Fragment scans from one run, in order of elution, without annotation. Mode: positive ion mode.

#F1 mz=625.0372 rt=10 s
623.0319 = 187 | 622.0287 = 1000 | 540.0065 = 113 | 477.9896 = 46

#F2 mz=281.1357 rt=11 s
234.9607 = 485 | 218.9829 = 333 | 218.9461 = 125 | 216.9504 = 937 | 200.9733 = 328 | 199.9420 = 141 | 198.9394 = 1000 | 189.0576 = 88 | 183.9641 = 88 | 182.9623 = 341 | 172.9793 = 114 | 170.9449 = 182 | 160.9597 = 154 | 154.9524 = 143 | 142.9514 = 129 | 138.9719 = 88 | 108.9623 = 136 | 84.9602 = 378

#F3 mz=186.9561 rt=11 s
164.9914 = 136 | 159.0549 = 48 | 147.9834 = 57 | 147.0257 = 60 | 146.9809 = 194 | 136.9940 = 48 | 128.9695 = 253 | 118.9859 = 135 | 111.9630 = 48 | 110.9592 = 191 | 105.0054 = 65 | 102.9702 = 57 | 98.9860 = 65 | 97.9907 = 130 | 96.9914 = 76 | 88.9534 = 51 | 86.9938 = 57 | 84.9599 = 1000

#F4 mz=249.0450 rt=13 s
173.0289 = 265 | 171.0131 = 126 | 161.0286 = 243 | 159.0127 = 111 | 155.0185 = 520 | 149.0114 = 94 | 147.0137 = 421 | 144.0194 = 134 | 143.0184 = 596 | 141.0038 = 127 | 131.0183 = 246 | 129.0032 = 1000 | 123.0037 = 100 | 119.0190 = 299 | 113.0080 = 369 | 101.0080 = 625 | 94.9965 = 108 | 82.9979 = 227

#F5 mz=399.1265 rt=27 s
399.1252 = 1000 | 236.0881 = 136 | 231.0813 = 22 | 219.0197 = 32 | 202.0436 = 23 | 201.0785 = 24 | 195.0993 = 31 | 193.0880 = 28 | 170.9941 = 24 | 163.0581 = 28 | 132.0994 = 27 | 115.0392 = 24

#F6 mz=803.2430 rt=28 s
803.2442 = 1000 | 801.2278 = 405 | 671.2010 = 17 | 481.1547 = 62 | 429.1346 = 69 | 427.1158 = 18 | 410.1087 = 24 | 409.0990 = 20 | 399.1299 = 31 | 345.0230 = 45 | 334.0749 = 21 | 307.1014 = 30 | 303.0135 = 39 | 278.0378 = 51 | 277.0343 = 154

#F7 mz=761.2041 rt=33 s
393.0984 = 181 | 392.0951 = 1000 | 230.0419 = 110

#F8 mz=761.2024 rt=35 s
393.0981 = 174 | 392.0948 = 1000 | 230.0421 = 127

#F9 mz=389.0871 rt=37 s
246.0067 = 41 | 244.0294 = 49 | 230.0421 = 556 | 203.0527 = 107 | 190.0501 = 63 | 147.0610 = 90 | 146.0598 = 1000 | 128.0503 = 46

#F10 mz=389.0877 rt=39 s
231.0484 = 45 | 230.0418 = 674 | 227.0515 = 52 | 203.0508 = 102 | 190.0496 = 123 | 177.0542 = 63 | 147.0626 = 76 | 146.0594 = 1000 | 128.0479 = 69

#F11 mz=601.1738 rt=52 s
399.1327 = 51 | 385.0919 = 56 | 383.1268 = 79 | 382.1169 = 216 | 381.1154 = 1000 | 381.0812 = 409 | 379.0901 = 43 | 379.0609 = 66 | 378.0859 = 136 | 377.0866 = 59 | 331.0726 = 42 | 313.0673 = 66 | 305.0325 = 41 | 244.0491 = 114 | 243.0456 = 938 | 163.0385 = 45 | 130.0504 = 45

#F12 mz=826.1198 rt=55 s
623.0319 = 176 | 622.0289 = 1000 | 205.0978 = 146 | 189.0730 = 52 | 188.0702 = 370

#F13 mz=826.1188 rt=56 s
623.0311 = 141 | 622.0284 = 1000 | 205.0969 = 127 | 188.0702 = 285

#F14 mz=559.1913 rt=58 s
205.0968 = 173 | 189.0741 = 139 | 188.0704 = 1000 | 146.0602 = 151

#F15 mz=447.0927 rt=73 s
303.0085 = 45 | 288.0565 = 123 | 287.0543 = 1000 | 279.0515 = 50 | 234.0493 = 51 | 233.0444 = 457 | 215.0287 = 40 | 205.0485 = 109 | 187.0374 = 43 | 179.0345 = 56 | 163.0756 = 46 | 137.0250 = 136 | 131.0498 = 138 | 127.0408 = 54

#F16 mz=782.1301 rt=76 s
622.0277 = 240 | 303.0115 = 69 | 277.0335 = 188 | 161.1078 = 237 | 145.0830 = 123 | 144.0804 = 1000

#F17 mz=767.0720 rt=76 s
602.0289 = 46 | 491.1097 = 51 | 411.0889 = 59 | 365.0899 = 55 | 304.0175 = 211 | 303.0145 = 1000 | 287.0499 = 44 | 279.0365 = 45 | 278.0413 = 99 | 277.0333 = 802 | 276.0212 = 59

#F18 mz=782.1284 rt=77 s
622.0277 = 193 | 303.0146 = 84 | 277.0338 = 190 | 161.1063 = 219 | 145.0845 = 108 | 144.0808 = 1000

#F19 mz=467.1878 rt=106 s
467.1894 = 203 | 307.1420 = 52 | 306.1371 = 148 | 305.1353 = 1000 | 303.0459 = 51 | 287.1283 = 200 | 287.0930 = 53 | 231.0644 = 53 | 217.1130 = 59 | 216.1161 = 68 | 195.1038 = 52 | 137.0253 = 110 | 127.0404 = 55

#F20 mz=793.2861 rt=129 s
602.0214 = 46 | 469.1937 = 52 | 468.1909 = 276 | 467.1888 = 1000 | 350.0998 = 60 | 349.0914 = 345 | 277.0292 = 51

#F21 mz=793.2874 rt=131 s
469.2053 = 43 | 468.1901 = 168 | 467.1889 = 1000 | 349.0876 = 227

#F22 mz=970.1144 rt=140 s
467.1933 = 67 | 350.0917 = 189 | 349.0898 = 1000 | 187.0372 = 51 | 185.0417 = 147

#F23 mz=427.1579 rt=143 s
427.1548 = 1000 | 425.1773 = 81 | 266.1438 = 58 | 265.1408 = 269 | 247.1319 = 90 | 229.1183 = 83 | 219.1367 = 62 | 217.1197 = 82 | 211.1116 = 101 | 203.1063 = 138 | 201.1263 = 65 | 187.1129 = 74 | 185.0381 = 97 | 175.1110 = 83 | 175.0820 = 56 | 145.1019 = 79 | 135.0796 = 86 | 109.0653 = 63

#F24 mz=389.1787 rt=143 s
389.1783 = 1000 | 230.0835 = 125 | 227.1239 = 95 | 209.1131 = 56 | 177.0492 = 65 | 145.0290 = 51 | 143.0307 = 54 | 121.0282 = 61 | 117.0369 = 63

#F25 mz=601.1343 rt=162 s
601.1317 = 1000 | 450.0865 = 50 | 449.0804 = 340 | 431.0772 = 210 | 429.1124 = 49 | 395.1335 = 48 | 359.1522 = 52 | 351.1031 = 71 | 314.0685 = 62 | 313.0711 = 122 | 311.0527 = 143 | 305.0647 = 81 | 287.0587 = 76 | 279.0256 = 58 | 179.0780 = 59 | 165.0559 = 67 | 151.0368 = 48 | 137.0587 = 82

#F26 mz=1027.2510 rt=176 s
450.1110 = 126 | 449.1084 = 644 | 289.0715 = 41 | 288.0582 = 170 | 287.0550 = 1000

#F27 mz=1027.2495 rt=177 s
451.1128 = 46 | 450.1100 = 164 | 449.1082 = 587 | 288.0583 = 178 | 287.0549 = 1000

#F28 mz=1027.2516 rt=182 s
450.1110 = 150 | 449.1078 = 658 | 288.0583 = 171 | 287.0550 = 1000

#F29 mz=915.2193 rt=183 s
450.1107 = 128 | 449.1076 = 527 | 288.0585 = 157 | 287.0551 = 1000

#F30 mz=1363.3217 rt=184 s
451.1133 = 50 | 450.1114 = 253 | 449.1077 = 1000 | 288.0583 = 79 | 287.0547 = 430

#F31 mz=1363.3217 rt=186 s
451.1143 = 42 | 450.1115 = 229 | 449.1079 = 1000 | 288.0580 = 61 | 287.0549 = 433

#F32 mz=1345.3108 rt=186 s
451.1139 = 46 | 450.1114 = 240 | 449.1079 = 1000 | 288.0588 = 98 | 287.0552 = 509

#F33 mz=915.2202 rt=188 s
450.1116 = 126 | 449.1080 = 527 | 288.0585 = 166 | 287.0550 = 1000

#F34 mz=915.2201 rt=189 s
450.1114 = 128 | 449.1081 = 523 | 288.0586 = 153 | 287.0551 = 1000

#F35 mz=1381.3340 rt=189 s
451.1154 = 53 | 450.1111 = 228 | 449.1078 = 1000 | 288.0584 = 80 | 287.0551 = 486

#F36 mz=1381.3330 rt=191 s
451.1145 = 53 | 450.1115 = 226 | 449.1082 = 1000 | 288.0586 = 80 | 287.0554 = 486

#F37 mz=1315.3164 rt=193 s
451.1155 = 46 | 450.1117 = 237 | 449.1078 = 995 | 288.0593 = 178 | 287.0550 = 1000

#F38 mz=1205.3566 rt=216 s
595.1566 = 67 | 594.1529 = 293 | 593.1497 = 1000 | 288.0586 = 108 | 287.0552 = 679

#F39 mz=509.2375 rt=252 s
327.1559 = 157 | 303.0496 = 364 | 295.1317 = 159 | 207.0634 = 140 | 203.1065 = 149 | 190.0921 = 55 | 189.0925 = 155 | 187.0720 = 62 | 181.0846 = 88 | 177.0933 = 70 | 175.0723 = 58 | 164.0791 = 77 | 163.0750 = 588 | 151.0753 = 401 | 138.0636 = 95 | 137.0594 = 1000 | 133.0636 = 176 | 131.0482 = 70

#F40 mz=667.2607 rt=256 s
616.2460 = 57 | 615.2451 = 151 | 475.1710 = 79 | 474.1670 = 110 | 313.1179 = 51 | 311.1273 = 52 | 303.1330 = 68 | 287.0759 = 85 | 285.1217 = 56 | 221.1172 = 224 | 195.1011 = 95 | 178.0933 = 106 | 177.0905 = 1000 | 164.0788 = 60 | 163.0751 = 438 | 151.0746 = 46 | 137.0594 = 160 | 127.0379 = 51

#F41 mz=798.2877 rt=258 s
798.2879 = 262 | 768.2670 = 109 | 767.2603 = 393 | 766.2607 = 725 | 749.2487 = 135 | 748.2484 = 221 | 647.2438 = 145 | 646.2396 = 213 | 616.2260 = 100 | 615.2142 = 274 | 614.2120 = 1000 | 607.1740 = 102 | 475.1505 = 162 | 474.1388 = 118 | 473.1360 = 371 | 313.1185 = 263 | 302.1013 = 129 | 167.0698 = 110

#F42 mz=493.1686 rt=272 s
493.1690 = 1000 | 434.1514 = 66 | 433.1438 = 78 | 431.1663 = 232 | 391.1372 = 93 | 349.1246 = 122 | 343.0853 = 56 | 329.0914 = 81 | 317.0286 = 96 | 287.0528 = 72 | 265.0935 = 66 | 251.1255 = 65 | 209.0674 = 55 | 191.0334 = 286 | 177.0911 = 150 | 165.0905 = 70 | 149.0601 = 55 | 137.0608 = 108

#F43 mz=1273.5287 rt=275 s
788.3728 = 91 | 787.3687 = 117 | 661.3338 = 40 | 633.3389 = 53 | 595.1633 = 134 | 594.1530 = 333 | 593.1505 = 1000 | 471.3085 = 45 | 449.1086 = 40 | 289.0664 = 43 | 288.0589 = 133 | 287.0552 = 794

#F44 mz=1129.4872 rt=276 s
788.3719 = 124 | 787.3679 = 213 | 742.3704 = 62 | 741.3640 = 125 | 661.3375 = 95 | 633.3434 = 74 | 621.3403 = 78 | 615.3325 = 53 | 605.3478 = 81 | 453.3003 = 83 | 450.1125 = 124 | 449.1076 = 468 | 289.0706 = 112 | 288.0573 = 163 | 287.0552 = 1000 | 271.0599 = 70 | 269.0442 = 53 | 139.0382 = 53

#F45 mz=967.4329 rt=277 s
803.3788 = 52 | 788.3718 = 109 | 787.3734 = 59 | 661.3422 = 75 | 621.3383 = 56 | 615.3302 = 79 | 606.3513 = 55 | 533.2191 = 64 | 471.3122 = 62 | 451.1161 = 75 | 450.1110 = 61 | 449.1082 = 192 | 447.2236 = 69 | 289.0702 = 90 | 288.0595 = 219 | 287.0540 = 1000 | 271.0580 = 77 | 139.0382 = 121

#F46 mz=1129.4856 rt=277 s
789.3717 = 49 | 788.3698 = 112 | 787.3680 = 193 | 742.3695 = 52 | 741.3692 = 105 | 661.3372 = 80 | 633.3442 = 80 | 621.3438 = 66 | 605.3442 = 97 | 533.2192 = 56 | 471.3134 = 76 | 451.1179 = 67 | 450.1115 = 66 | 449.1078 = 452 | 289.0678 = 166 | 288.0587 = 161 | 287.0547 = 1000 | 139.0386 = 59

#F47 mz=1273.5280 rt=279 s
805.3738 = 79 | 788.3685 = 60 | 787.3663 = 161 | 759.3723 = 59 | 741.3652 = 65 | 633.3462 = 98 | 595.1591 = 71 | 594.1516 = 330 | 593.1511 = 1000 | 472.3116 = 73 | 471.3132 = 113 | 453.3040 = 67 | 449.1056 = 101 | 329.0634 = 79 | 289.0708 = 64 | 288.0569 = 114 | 287.0558 = 993 | 247.0739 = 55

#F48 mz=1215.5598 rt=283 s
873.4387 = 50 | 611.1592 = 94 | 453.3374 = 70 | 450.1133 = 77 | 449.1080 = 235 | 289.0679 = 41 | 288.0584 = 163 | 287.0544 = 1000

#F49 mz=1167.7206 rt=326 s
501.3188 = 206 | 488.3439 = 136 | 487.3414 = 441 | 484.3134 = 154 | 483.3102 = 296 | 470.3325 = 268 | 469.3309 = 1000 | 456.3176 = 161 | 455.3185 = 604 | 451.3203 = 862 | 441.3376 = 165 | 437.3059 = 349 | 433.3098 = 213 | 423.3263 = 203 | 405.3167 = 401 | 203.1810 = 199 | 191.1436 = 139 | 125.0971 = 150

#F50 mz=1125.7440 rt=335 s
487.3418 = 112 | 471.3469 = 210 | 469.3311 = 165 | 454.3392 = 323 | 453.3360 = 1000 | 451.3206 = 188 | 436.3271 = 289 | 435.3260 = 806 | 425.3419 = 145 | 423.3251 = 137 | 413.3061 = 85 | 409.3459 = 87 | 408.3352 = 101 | 407.3318 = 242 | 249.1485 = 81 | 203.1781 = 106 | 201.1650 = 98 | 189.1640 = 86

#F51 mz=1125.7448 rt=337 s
487.3448 = 136 | 472.3489 = 83 | 471.3448 = 148 | 469.3276 = 112 | 454.3387 = 315 | 453.3363 = 1000 | 451.3243 = 134 | 436.3298 = 201 | 435.3257 = 686 | 425.3395 = 92 | 423.3243 = 101 | 413.3036 = 68 | 409.3450 = 108 | 407.3305 = 158 | 395.2938 = 68 | 247.1691 = 94 | 203.1789 = 106 | 189.1630 = 98

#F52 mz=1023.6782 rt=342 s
501.3216 = 234 | 487.3418 = 189 | 483.3131 = 125 | 473.3251 = 215 | 470.3346 = 318 | 469.3316 = 1000 | 457.3291 = 107 | 456.3191 = 138 | 455.3167 = 342 | 452.3255 = 184 | 451.3206 = 529 | 437.3060 = 170 | 433.3096 = 134 | 423.3275 = 144 | 405.3144 = 150 | 249.1477 = 105 | 205.1582 = 114 | 203.1800 = 107

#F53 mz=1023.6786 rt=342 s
501.3193 = 270 | 487.3406 = 156 | 473.3252 = 149 | 470.3340 = 330 | 469.3312 = 1000 | 457.3272 = 100 | 456.3213 = 91 | 455.3160 = 330 | 452.3248 = 178 | 451.3207 = 526 | 437.3029 = 207 | 433.3105 = 116 | 423.3268 = 104 | 405.3137 = 206 | 205.1585 = 114 | 203.1784 = 97 | 201.1642 = 113 | 187.1488 = 91

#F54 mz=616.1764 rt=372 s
616.1782 = 1000 | 614.1812 = 81 | 559.1658 = 33 | 558.1688 = 146 | 558.0106 = 19 | 557.1640 = 313 | 555.1610 = 18 | 540.0071 = 77 | 477.9874 = 42 | 475.9916 = 38 | 393.9688 = 32 | 369.1849 = 31 | 316.2840 = 19 | 283.0178 = 26 | 237.1102 = 30 | 223.0927 = 21 | 137.0559 = 34 | 123.0414 = 39

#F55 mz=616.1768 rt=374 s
616.1759 = 1000 | 614.1779 = 79 | 591.3165 = 35 | 558.1707 = 134 | 557.1626 = 359 | 555.1724 = 26 | 540.0033 = 71 | 498.1459 = 22 | 477.9860 = 55 | 455.9885 = 46 | 415.9753 = 26 | 393.9695 = 39 | 341.1558 = 23 | 316.2866 = 71 | 267.1197 = 27 | 237.1118 = 23 | 181.0837 = 25 | 123.0421 = 43

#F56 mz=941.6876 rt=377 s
471.3472 = 305 | 454.3391 = 125 | 453.3358 = 462 | 436.3304 = 127 | 435.3260 = 361 | 426.3445 = 338 | 425.3417 = 1000 | 408.3330 = 314 | 407.3304 = 917 | 389.3191 = 177 | 247.1685 = 382 | 223.1691 = 244 | 207.1739 = 138 | 205.1589 = 707 | 203.1786 = 229 | 201.1635 = 460 | 189.1636 = 242 | 187.1476 = 246

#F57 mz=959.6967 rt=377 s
472.3511 = 147 | 471.3475 = 370 | 454.3403 = 225 | 453.3350 = 566 | 435.3247 = 243 | 426.3447 = 330 | 425.3410 = 1000 | 408.3348 = 223 | 407.3312 = 851 | 247.1688 = 295 | 223.1688 = 229 | 219.1743 = 157 | 207.1744 = 154 | 205.1584 = 694 | 203.1788 = 157 | 201.1638 = 555 | 189.1633 = 215 | 187.1482 = 206

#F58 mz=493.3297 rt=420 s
493.3285 = 98 | 478.3279 = 49 | 313.2733 = 60 | 185.0781 = 48 | 184.0730 = 1000 | 124.9990 = 69 | 104.1065 = 188 | 86.0971 = 42

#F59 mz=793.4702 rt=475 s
793.4739 = 1000 | 519.2899 = 58 | 516.2500 = 50 | 515.2435 = 116 | 419.1831 = 40 | 397.1880 = 46 | 385.1889 = 51 | 341.1221 = 46 | 329.1529 = 40 | 279.1174 = 52 | 269.1355 = 44 | 209.0790 = 76 | 197.0799 = 66 | 193.0806 = 63 | 184.0745 = 76 | 181.0860 = 63 | 137.0564 = 67 | 123.0427 = 114

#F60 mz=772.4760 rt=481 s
772.4728 = 121 | 754.4673 = 85 | 632.4626 = 130 | 631.4558 = 267 | 615.4523 = 96 | 614.4471 = 435 | 613.4470 = 785 | 351.2156 = 161 | 337.2750 = 224 | 306.2801 = 72 | 295.1917 = 83 | 278.1833 = 164 | 277.1799 = 1000 | 249.1840 = 186 | 209.0777 = 76 | 197.0784 = 66 | 137.0580 = 230 | 123.0421 = 76

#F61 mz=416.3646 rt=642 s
416.3652 = 241 | 191.1066 = 251 | 177.0896 = 121 | 152.0797 = 188 | 151.0749 = 1000 | 150.0670 = 144 | 123.0417 = 43

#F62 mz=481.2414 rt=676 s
481.2395 = 167 | 479.2784 = 1000 | 479.2308 = 142 | 295.1500 = 147 | 277.1427 = 140 | 254.1530 = 154 | 251.1247 = 190 | 237.1098 = 406 | 235.1313 = 201 | 225.1270 = 238 | 224.1163 = 440 | 209.0784 = 209 | 193.0826 = 198 | 181.0860 = 197 | 179.0687 = 163 | 123.0814 = 170 | 123.0419 = 477 | 91.0550 = 165

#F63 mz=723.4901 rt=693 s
686.4377 = 157 | 685.4373 = 544 | 665.4599 = 66 | 664.4570 = 273 | 663.4536 = 625 | 609.3953 = 90 | 608.3954 = 356 | 607.3918 = 920 | 600.5053 = 96 | 599.5037 = 298 | 553.3317 = 77 | 552.3322 = 364 | 551.3285 = 1000 | 497.2736 = 64 | 496.2708 = 297 | 495.2661 = 889 | 439.2035 = 201 | 148.9967 = 78

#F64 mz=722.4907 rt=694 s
686.4430 = 91 | 685.4365 = 419 | 664.4598 = 263 | 663.4547 = 620 | 609.3938 = 84 | 608.3947 = 333 | 607.3916 = 855 | 600.5067 = 132 | 599.5034 = 361 | 595.4763 = 76 | 553.3359 = 79 | 552.3332 = 399 | 551.3292 = 967 | 496.2709 = 296 | 495.2661 = 1000 | 439.2049 = 215 | 148.9975 = 173 | 123.0411 = 61

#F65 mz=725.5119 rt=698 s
725.5107 = 112 | 686.4406 = 198 | 685.4375 = 429 | 664.4545 = 172 | 663.4560 = 409 | 608.3958 = 282 | 607.3942 = 572 | 600.5059 = 517 | 599.5025 = 1000 | 552.3320 = 204 | 551.3275 = 596 | 496.2694 = 234 | 495.2668 = 606 | 209.0788 = 97 | 197.0768 = 104 | 183.0404 = 114 | 148.9968 = 152 | 123.0405 = 94

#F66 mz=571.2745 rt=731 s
329.1574 = 542 | 325.1610 = 339 | 323.1449 = 426 | 311.1465 = 352 | 295.1501 = 414 | 283.1153 = 348 | 267.1211 = 410 | 253.1388 = 283 | 253.1054 = 331 | 237.1130 = 533 | 223.0921 = 487 | 209.0765 = 696 | 197.0782 = 730 | 195.0986 = 452 | 193.0845 = 459 | 181.0834 = 536 | 137.0571 = 424 | 123.0425 = 1000

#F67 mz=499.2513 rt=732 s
497.2766 = 285 | 295.1532 = 602 | 283.1136 = 298 | 267.1185 = 353 | 253.1044 = 399 | 251.1233 = 302 | 237.1100 = 1000 | 235.1298 = 447 | 223.0977 = 355 | 209.0789 = 852 | 197.0778 = 521 | 195.0992 = 395 | 193.0822 = 283 | 181.0832 = 607 | 179.0678 = 576 | 177.0886 = 310 | 137.0573 = 437 | 123.0408 = 891

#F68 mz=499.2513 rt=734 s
497.2681 = 218 | 295.1511 = 380 | 267.1198 = 305 | 255.1166 = 265 | 253.1024 = 304 | 237.1087 = 787 | 235.1313 = 343 | 223.0937 = 556 | 211.0948 = 224 | 209.0783 = 251 | 197.0781 = 358 | 195.0998 = 294 | 193.0835 = 376 | 181.0814 = 624 | 179.0662 = 455 | 137.0569 = 477 | 123.0419 = 1000 | 121.0615 = 241

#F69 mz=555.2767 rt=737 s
311.1447 = 273 | 295.1499 = 282 | 295.1140 = 275 | 293.1364 = 226 | 283.1136 = 234 | 267.1188 = 241 | 253.1018 = 287 | 251.1257 = 252 | 237.1108 = 505 | 235.1307 = 316 | 223.0937 = 238 | 209.0780 = 499 | 197.0767 = 347 | 195.0980 = 380 | 193.0839 = 408 | 181.0833 = 421 | 137.0565 = 366 | 123.0415 = 1000

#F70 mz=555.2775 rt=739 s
555.2785 = 278 | 311.1472 = 320 | 295.1496 = 446 | 295.1173 = 358 | 253.1051 = 373 | 251.1246 = 385 | 237.1084 = 506 | 235.1305 = 285 | 223.0936 = 306 | 221.1143 = 312 | 209.0784 = 354 | 197.0780 = 312 | 195.0982 = 340 | 193.0847 = 280 | 181.0827 = 420 | 179.0679 = 336 | 137.0567 = 326 | 123.0418 = 1000

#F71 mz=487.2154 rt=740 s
341.1572 = 180 | 295.1502 = 178 | 283.1127 = 254 | 267.1200 = 234 | 239.0881 = 151 | 237.1100 = 248 | 223.0948 = 248 | 211.0926 = 176 | 209.0788 = 1000 | 197.0782 = 509 | 195.0979 = 308 | 193.0836 = 222 | 181.0849 = 452 | 179.0676 = 252 | 163.0725 = 154 | 137.0571 = 359 | 123.0413 = 846 | 121.0627 = 175

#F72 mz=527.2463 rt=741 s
525.2727 = 277 | 295.1524 = 313 | 279.1198 = 266 | 267.1203 = 434 | 265.1052 = 267 | 251.1274 = 307 | 251.0883 = 289 | 237.1086 = 523 | 223.0939 = 329 | 209.0794 = 1000 | 197.0788 = 366 | 195.0990 = 310 | 193.0827 = 573 | 181.0842 = 390 | 179.1028 = 384 | 179.0679 = 267 | 137.0572 = 381 | 123.0413 = 740

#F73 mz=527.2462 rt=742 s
525.2608 = 260 | 311.1463 = 257 | 295.1519 = 320 | 283.1152 = 248 | 281.1369 = 244 | 267.1207 = 367 | 251.1259 = 262 | 237.1104 = 477 | 223.0935 = 256 | 221.1140 = 329 | 209.0781 = 643 | 197.0768 = 346 | 195.0993 = 292 | 193.0826 = 338 | 181.0845 = 413 | 179.0690 = 312 | 137.0564 = 409 | 123.0411 = 1000

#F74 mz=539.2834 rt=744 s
539.2798 = 473 | 537.2797 = 340 | 295.1519 = 466 | 295.1143 = 496 | 282.2794 = 483 | 253.1425 = 313 | 251.1278 = 462 | 237.1090 = 777 | 235.1309 = 317 | 223.0944 = 358 | 209.0775 = 557 | 197.0770 = 297 | 195.0971 = 386 | 193.0846 = 515 | 181.0834 = 495 | 179.0673 = 346 | 137.0580 = 333 | 123.0413 = 1000

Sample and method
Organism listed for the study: Homo sapiens
MS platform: maXis
Material: blackberries
Method: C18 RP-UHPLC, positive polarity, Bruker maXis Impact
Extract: ethanol
Data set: CIAO C18-LC-MS/MS Positive Polarity
Tags: fecal, plasma, food
Repository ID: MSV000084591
